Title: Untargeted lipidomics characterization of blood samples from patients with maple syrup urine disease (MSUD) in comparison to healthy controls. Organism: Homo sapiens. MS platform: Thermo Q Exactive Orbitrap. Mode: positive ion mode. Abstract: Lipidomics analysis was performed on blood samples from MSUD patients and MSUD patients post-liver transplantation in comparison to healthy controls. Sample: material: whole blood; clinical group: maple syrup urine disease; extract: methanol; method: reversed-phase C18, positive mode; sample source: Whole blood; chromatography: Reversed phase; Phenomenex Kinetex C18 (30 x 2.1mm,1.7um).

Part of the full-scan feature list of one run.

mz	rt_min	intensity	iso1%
251.128	3.59	7.2e4	-
382.949	3.59	6.1e4	-
240.233	3.59	5.7e4	-
181.133	3.59	4.9e4	-
714.587	3.59	4.9e4	-
227.128	3.59	4.6e4	-
194.117	3.59	4.6e4	-
255.159	3.59	4.2e4	-
213.190	3.61	2.1e5	-
175.148	3.61	2.0e5	-
257.226	3.61	2.0e5	-
215.179	3.61	1.8e5	-
152.143	3.61	1.6e5	-
259.242	3.61	1.3e5	-
266.243	3.61	1.1e5	-
405.300	3.61	1.0e5	-
135.117	3.61	8.5e4	-
448.350	3.61	7.7e4	-
415.211	3.61	7.5e4	-
316.321	3.61	7.1e4	-
455.387	3.61	6.3e4	-
159.117	3.61	6.2e4	-
154.159	3.61	6.0e4	-
280.162	3.61	5.9e4	-
371.325	3.61	4.8e4	-
955.849	3.63	1.6e5	-
974.907	3.63	1.1e5	-
264.145	3.63	8.7e4	-
464.431	3.63	7.5e4	-
184.189	3.63	6.7e4	-
834.614	3.63	6.2e4	-
421.322	3.63	6.0e4	-
180.175	3.63	4.6e4	-
329.005	3.66	8.9e4	-
170.173	3.66	7.2e4	-
183.102	3.66	6.3e4	-
197.165	3.66	4.0e4	-
894.845	3.68	9.3e4	-
664.457	3.68	3.4e4	-
239.128	3.70	3.7e4	-
246.133	3.70	3.0e4	-
195.102	3.70	2.1e4	-
922.879	3.72	1.4e5	-
399.347	3.72	3.4e4	-
432.238	3.72	3.0e4	-
155.107	3.72	3.0e4	-
199.169	3.72	2.8e4	-
209.117	3.72	2.7e4	-
234.134	3.72	2.6e4	-
171.157	3.72	2.5e4	-
157.086	3.72	2.4e4	-
257.211	3.72	2.4e4	-
936.894	3.74	1.4e5	-
231.123	3.74	1.9e4	-
186.112	3.77	9.6e4	-
149.060	3.77	3.4e4	-
260.149	3.77	3.1e4	-
165.091	3.77	2.0e4	-
150.027	3.77	1.9e4	-
312.326	3.77	1.9e4	-
226.144	3.79	3.3e4	-
141.091	3.79	2.3e4	-
198.113	3.79	2.1e4	-
253.180	3.79	1.9e4	-
815.629	3.79	1.7e4	-
226.180	3.81	2.9e4	-
262.165	3.81	2.5e4	-
483.440	3.81	2.4e4	-
331.002	3.81	2.4e4	-
232.173	3.81	2.1e4	-
211.181	3.81	1.8e4	-
391.311	3.81	1.8e4	-
223.097	3.81	1.7e4	-
168.102	3.83	2.0e5	-
339.345	3.83	9.5e4	-
427.378	3.83	4.9e4	-
244.191	3.83	3.1e4	-
476.358	3.83	2.7e4	-
154.086	3.83	2.5e4	-
728.606	3.83	2.4e4	-
480.926	3.83	2.3e4	-
399.251	3.83	2.3e4	-
441.372	3.83	2.2e4	-
310.310	3.83	2.1e4	-
387.180	3.83	2.1e4	-
269.211	3.83	2.0e4	-
195.186	3.83	2.0e4	-
441.394	3.85	3.1e4	-
267.256	3.85	1.8e4	-
503.415	3.87	2.2e4	-
306.300	3.87	2.2e4	-
558.402	3.90	2.6e4	-
632.437	3.90	2.1e4	-
180.102	3.92	1.9e4	-
297.242	3.92	1.7e4	-
557.471	3.94	2.1e4	-
406.304	3.94	2.1e4	-
254.175	3.94	1.7e4	-
444.325	4.01	1.9e4	-
451.361	4.03	1.7e4	-
472.357	4.07	8.4e4	-
394.222	4.07	3.3e4	-
536.390	4.07	3.1e4	-
461.363	4.07	2.1e4	-
551.471	4.07	2.0e4	-
158.173	4.07	1.8e4	-
584.472	4.07	1.6e4	-
514.376	4.09	3.9e4	-
492.367	4.09	3.1e4	-
364.256	4.11	2.3e4	-
352.321	4.11	2.0e4	-
391.311	4.11	1.8e4	-
219.174	4.14	2.3e4	-
265.143	4.14	2.2e4	-
269.211	4.14	1.9e4	-
156.102	4.14	1.9e4	-
614.572	4.14	1.7e4	-
253.143	4.16	3.0e4	-
272.258	4.16	2.0e4	-
376.212	4.16	1.7e4	-
330.210	4.18	9.0e4	-
349.237	4.18	2.8e4	-
271.227	4.18	2.4e4	-
169.105	4.18	1.8e4	-
399.326	4.20	2.7e4	-
316.194	4.20	2.5e4	-
586.540	4.20	2.3e4	-
290.269	4.20	2.2e4	-
195.186	4.20	2.2e4	-
612.183	4.20	2.1e4	-
269.175	4.20	2.0e4	-
253.180	4.20	1.9e4	-
228.159	4.22	5.2e4	-
290.160	4.22	4.7e4	-
756.635	4.22	2.3e4	-
558.473	4.22	2.2e4	-
228.210	4.22	2.2e4	-
199.188	4.22	2.1e4	-
705.583	4.22	2.1e4	-
235.169	4.22	1.9e4	-
166.086	4.22	1.8e4	-
450.341	4.25	3.4e4	-
444.405	4.25	2.8e4	-
727.576	4.25	2.7e4	-
413.362	4.25	2.7e4	-
229.107	4.25	2.3e4	-
771.602	4.25	2.3e4	-
425.362	4.25	2.0e4	-
627.236	4.25	1.9e4	-
672.543	4.25	1.9e4	-
387.180	4.25	1.7e4	-
345.229	4.27	3.3e4	-
558.402	4.27	2.8e4	-
228.020	4.27	2.3e4	-
306.155	4.27	2.3e4	-
158.118	4.27	1.9e4	-
241.180	4.27	1.8e4	-
310.310	4.27	1.8e4	-
478.372	4.29	2.4e4	-
811.604	4.29	2.1e4	-
201.112	4.29	2.0e4	-
385.331	4.29	2.0e4	-
171.065	4.31	2.0e4	-
344.226	4.33	1.3e5	-
358.241	4.33	1.0e5	-
469.405	4.33	2.5e4	-
399.251	4.33	2.3e4	-
420.332	4.33	2.1e4	-
688.499	4.33	1.9e4	-
369.125	4.35	2.8e4	-
168.158	4.35	2.6e4	-
187.097	4.35	2.6e4	-
496.421	4.35	2.5e4	-
580.417	4.35	2.3e4	-
395.356	4.35	2.3e4	-
590.390	4.35	2.2e4	-
618.421	4.35	2.2e4	-
311.104	4.35	2.2e4	-
715.591	4.35	2.0e4	-
808.585	4.35	1.9e4	-
451.361	4.35	1.8e4	-
254.175	4.38	2.2e4	-
551.471	4.38	1.9e4	-
198.112	4.38	1.8e4	-
286.238	4.38	1.6e4	-
206.102	4.40	2.2e4	-
216.160	4.40	1.9e4	-
204.123	4.40	1.9e4	-
902.677	4.42	2.7e4	-
193.006	4.42	2.7e4	-
562.929	4.42	2.4e4	-
203.092	4.42	2.1e4	-
326.254	4.42	2.1e4	-
210.149	4.42	2.0e4	-
858.652	4.44	3.3e4	-
646.453	4.44	2.6e4	-
540.447	4.44	2.3e4	-
552.484	4.44	2.1e4	-
461.363	4.44	2.0e4	-
214.144	4.46	1.3e5	-
429.240	4.46	8.4e4	33
247.051	4.46	7.6e4	-
443.305	4.46	7.5e4	-
486.372	4.46	7.0e4	-
429.289	4.46	6.7e4	-
290.081	4.46	6.6e4	-
457.320	4.46	4.7e4	-
204.020	4.46	3.4e4	-
686.557	4.46	3.3e4	-
199.097	4.46	2.9e4	-
182.190	4.46	2.8e4	-
180.138	4.46	2.8e4	-
465.319	4.46	2.7e4	-
409.271	4.46	2.6e4	-
444.325	4.46	2.5e4	-
258.133	4.46	2.4e4	-
473.360	4.46	2.4e4	-
548.468	4.46	2.4e4	-
424.363	4.46	2.3e4	-
144.175	4.46	2.2e4	-
255.195	4.46	2.2e4	-
628.958	4.46	2.2e4	-
193.122	4.46	2.2e4	-
231.123	4.46	2.2e4	-
195.186	4.46	2.1e4	-
237.185	4.46	2.0e4	-
277.128	4.46	2.0e4	-
334.186	4.46	1.9e4	-
256.176	4.49	2.0e4	-
163.169	4.51	3.2e4	-
602.428	4.51	2.8e4	-
271.227	4.51	2.1e4	-
196.064	4.53	3.9e4	-
791.592	4.53	3.1e4	-
376.212	4.53	1.9e4	-
500.389	4.55	2.5e4	-
922.666	4.55	2.4e4	-
441.372	4.55	2.3e4	-
835.618	4.55	2.2e4	-
406.304	4.55	2.1e4	-
690.619	4.55	1.9e4	-
632.437	4.55	1.9e4	-
359.244	4.57	2.9e4	-
395.356	4.57	2.1e4	-
212.165	4.57	1.6e4	-
274.165	4.60	2.2e4	-
169.122	4.60	2.0e4	-
171.065	4.60	1.8e4	-
195.102	4.60	1.6e4	-
627.237	4.60	1.6e4	-
271.051	4.62	3.7e4	-
503.415	4.62	2.8e4	-
684.396	4.62	2.5e4	-
815.630	4.62	2.2e4	-
276.144	4.62	2.1e4	-
610.541	4.62	2.1e4	-
329.247	4.62	2.0e4	-
306.300	4.62	1.7e4	-
212.128	4.64	3.3e4	-
153.147	4.64	1.8e4	-
201.112	4.64	1.7e4	-
354.276	4.66	2.9e4	-
200.128	4.66	2.8e4	-
469.424	4.66	2.0e4	-
576.375	4.66	1.9e4	-
232.173	4.68	2.1e4	-
459.308	4.68	2.0e4	-
425.362	4.68	1.7e4	-
318.191	4.70	2.8e4	-
161.154	4.70	2.3e4	-
156.150	4.73	3.9e4	-
477.369	4.73	3.6e4	-
470.350	4.73	2.6e4	-
441.298	4.73	2.2e4	-
612.985	4.73	2.0e4	-
343.295	4.75	1.5e5	24
256.184	4.75	1.2e5	-
516.209	4.75	9.5e4	26
371.325	4.75	4.6e4	-
326.378	4.75	3.7e4	-
212.197	4.75	3.4e4	-
591.387	4.75	3.2e4	-
399.358	4.75	2.8e4	-
253.241	4.75	2.8e4	-
158.173	4.75	2.8e4	-
382.171	4.75	2.7e4	-
219.091	4.77	1.6e5	-
279.148	4.77	1.3e5	-
340.124	4.77	1.0e5	-
360.150	4.77	8.8e4	-
199.999	4.77	8.5e4	-
332.331	4.77	8.0e4	-
430.389	4.77	7.5e4	-
260.154	4.77	7.2e4	-
202.093	4.77	6.7e4	-
262.150	4.77	5.3e4	-
304.300	4.77	5.1e4	-
402.358	4.77	4.8e4	-
487.361	4.77	4.1e4	-
279.112	4.77	4.0e4	-
219.030	4.77	3.6e4	-
635.413	4.77	3.6e4	-
503.334	4.77	3.6e4	-
679.439	4.77	3.3e4	-
547.361	4.77	3.0e4	-
550.629	4.77	3.0e4	-
788.671	4.77	2.5e4	-
762.595	4.77	2.2e4	-
385.379	4.77	2.0e4	-
260.117	4.79	2.1e5	-
235.238	4.79	1.9e5	-
181.015	4.79	1.7e5	-
200.997	4.79	1.6e5	-
284.331	4.79	1.3e5	-
361.053	4.79	1.3e5	-
368.425	4.79	1.3e5	23
249.254	4.79	1.1e5	-
365.106	4.79	1.1e5	-
339.140	4.79	9.6e4	-
141.984	4.79	8.8e4	-
241.086	4.79	8.8e4	-
218.032	4.79	8.2e4	-
150.128	4.79	7.7e4	-
181.029	4.79	7.1e4	-
164.128	4.79	6.8e4	-
225.108	4.79	6.5e4	-
263.134	4.79	6.3e4	-
183.010	4.79	5.9e4	-
366.337	4.79	5.9e4	-
261.155	4.79	5.8e4	-
443.334	4.79	5.5e4	-
205.111	4.79	5.5e4	-
218.107	4.79	4.9e4	-
165.051	4.79	4.3e4	-
197.022	4.79	4.3e4	-
140.986	4.79	3.5e4	-
260.081	4.79	3.5e4	-
370.368	4.79	3.0e4	-
241.123	4.79	3.0e4	-
515.008	4.79	2.8e4	-
305.157	4.79	2.8e4	-
414.270	4.79	2.7e4	-
340.394	4.79	2.7e4	-
368.353	4.79	2.6e4	-
780.551	4.79	2.2e4	-
331.209	4.81	8.7e4	-
158.165	4.81	7.4e4	-
342.337	4.81	6.1e4	-
357.147	4.81	5.9e4	-
129.103	4.81	4.1e4	-
245.138	4.81	3.1e4	-
390.337	4.81	2.5e4	-
399.308	4.81	2.4e4	-
176.144	4.81	1.8e4	-
261.131	4.83	1.4e5	13
350.015	4.83	1.3e5	-
164.921	4.83	9.5e4	-
349.018	4.83	8.6e4	-
142.939	4.83	5.1e4	-
780.590	4.83	4.3e4	-
183.965	4.83	3.7e4	-
349.008	4.83	3.6e4	-
351.013	4.83	3.6e4	-
180.894	4.83	3.2e4	-
778.574	4.83	2.8e4	-
317.194	4.83	1.8e4	-
730.572	4.83	1.6e4	-
984.557	4.86	3.2e4	-
247.166	4.86	2.2e4	-
724.527	4.86	1.8e4	-
239.175	4.86	1.2e4	-
140.105	4.88	1.2e4	-
720.551	4.92	1.2e4	-
